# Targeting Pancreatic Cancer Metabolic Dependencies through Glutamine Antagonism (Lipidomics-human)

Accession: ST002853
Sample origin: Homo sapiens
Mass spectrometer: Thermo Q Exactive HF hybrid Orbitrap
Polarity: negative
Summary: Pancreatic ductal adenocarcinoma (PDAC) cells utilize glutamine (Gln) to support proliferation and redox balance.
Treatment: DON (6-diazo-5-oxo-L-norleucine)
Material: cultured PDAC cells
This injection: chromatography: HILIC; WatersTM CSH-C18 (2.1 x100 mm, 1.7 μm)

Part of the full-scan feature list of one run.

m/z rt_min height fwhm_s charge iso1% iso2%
352.1347 6.94 3.2e4 25 - - -
121.4744 6.94 2.9e4 9 - - -
243.9946 6.94 2.8e4 20 - - -
161.0638 6.94 2.2e4 18 - - -
214.0906 6.94 2.1e4 14 - - -
94.9957 6.96 7.2e4 13 - - -
89.0084 6.96 6.9e4 13 - - -
249.0482 6.96 5.1e4 23 - - -
134.8642 6.96 3.0e4 19 - - -
84.0078 6.96 2.5e4 26 - - -
125.8987 6.98 5.6e4 11 - - -
94.9625 7.00 7.7e4 26 - - -
82.0398 7.00 3.4e4 33 - - -
121.4557 7.00 2.3e4 9 - - -
164.1098 7.02 1.2e5 9 - - -
114.9350 7.02 6.7e4 16 - - -
77.7332 7.02 2.7e4 7 - - -
77.7664 7.02 2.5e4 28 - - -
173.9563 7.04 4.4e4 9 - - -
167.0568 7.04 2.2e4 16 - - -
89.0382 7.06 7.3e4 15 - - -
146.0445 7.06 6.7e4 15 - - -
164.0314 7.08 4.4e4 12 - - -
91.0386 7.08 3.4e4 9 - - -
134.8644 7.08 2.2e4 14 - - -
174.9541 7.10 3.4e4 19 - - -
122.9663 7.10 3.0e4 22 - - -
76.9809 7.10 2.5e4 20 - - -
292.8907 7.10 2.2e4 10 - - -
77.7326 7.10 2.2e4 11 - - -
232.9238 7.12 1.2e5 21 - - -
125.8987 7.12 5.4e4 9 - - -
162.9592 7.12 4.8e4 18 - - -
77.9684 7.12 3.6e4 74 - - -
228.9309 7.12 3.0e4 20 - - -
94.9959 7.15 8.1e4 19 - - -
173.9567 7.15 5.6e4 9 1 13 -
77.7557 7.15 2.1e4 9 - - -
156.9423 7.17 1.3e5 12 - - -
107.9328 7.17 5.3e4 80 - - -
91.0386 7.17 2.5e4 8 - - -
222.9139 7.19 4.9e4 13 - - -
317.1474 7.19 4.0e4 8 - - -
188.9383 7.19 3.0e4 21 - - -
164.1095 7.19 2.6e4 8 - - -
194.9391 7.19 2.5e4 26 - - -
89.0390 7.19 2.0e4 9 - - -
145.0511 7.22 2.9e4 12 - - -
188.9390 7.22 2.9e4 12 - - -
130.1125 7.26 1.2e5 5 - - -
130.0587 7.26 1.0e5 8 - - -
109.0394 7.26 7.9e4 16 - - -
283.1630 7.26 5.5e4 8 1 14 -
125.8989 7.26 4.6e4 25 - - -
121.0506 7.26 3.1e4 15 - - -
120.0554 7.26 2.1e4 46 - - -
114.9350 7.28 6.6e4 25 - - -
215.0640 7.30 1.0e5 8 - - -
174.0983 7.30 3.1e4 17 - - -
146.9965 7.33 5.6e4 6 - - -
195.8540 7.33 3.6e4 8 - - -
137.1317 7.33 2.7e4 12 - - -
77.7552 7.33 2.6e4 12 - - -
121.4969 7.35 4.0e4 9 - - -
197.8512 7.35 3.7e4 19 - - -
77.7546 7.35 3.3e4 9 - - -
94.9629 7.37 7.4e4 24 - - -
146.9321 7.37 7.2e4 7 - - -
121.4525 7.37 5.7e4 12 - - -
226.8686 7.37 4.5e4 15 - - -
137.0745 7.37 4.0e4 5 - - -
77.7327 7.37 3.3e4 4 - - -
128.0589 7.37 2.8e4 19 - - -
485.8987 7.37 2.3e4 22 - - -
77.7663 7.37 2.3e4 9 - - -
106.0204 7.37 2.0e4 15 - - -
224.8701 7.39 1.2e5 14 - - -
204.0542 7.39 3.5e4 16 - - -
249.8922 7.41 1.1e5 9 - - -
130.0578 7.41 8.0e4 6 - - -
438.1325 7.41 7.8e4 27 - - -
313.9299 7.41 7.0e4 26 - - -
251.8891 7.41 5.7e4 12 1 13 76
339.9260 7.41 4.4e4 10 - - -
137.1325 7.41 4.3e4 18 - - -
77.7328 7.41 3.7e4 10 - - -
121.4750 7.41 3.4e4 13 - - -
136.0996 7.41 3.3e4 15 - - -
420.1219 7.41 2.4e4 36 1 30 -
273.0752 7.41 2.2e4 13 - - -
148.9686 7.41 2.1e4 10 - - -
118.9169 7.44 6.0e4 23 - - -
121.4969 7.44 4.8e4 9 - - -
77.7323 7.44 4.7e4 6 - - -
121.4744 7.44 3.7e4 9 - - -
204.0550 7.44 3.4e4 22 - - -
131.1162 7.44 3.1e4 14 - - -
150.9194 7.44 2.8e4 17 - - -
77.7216 7.44 2.6e4 15 - - -
121.4307 7.44 2.6e4 14 - - -
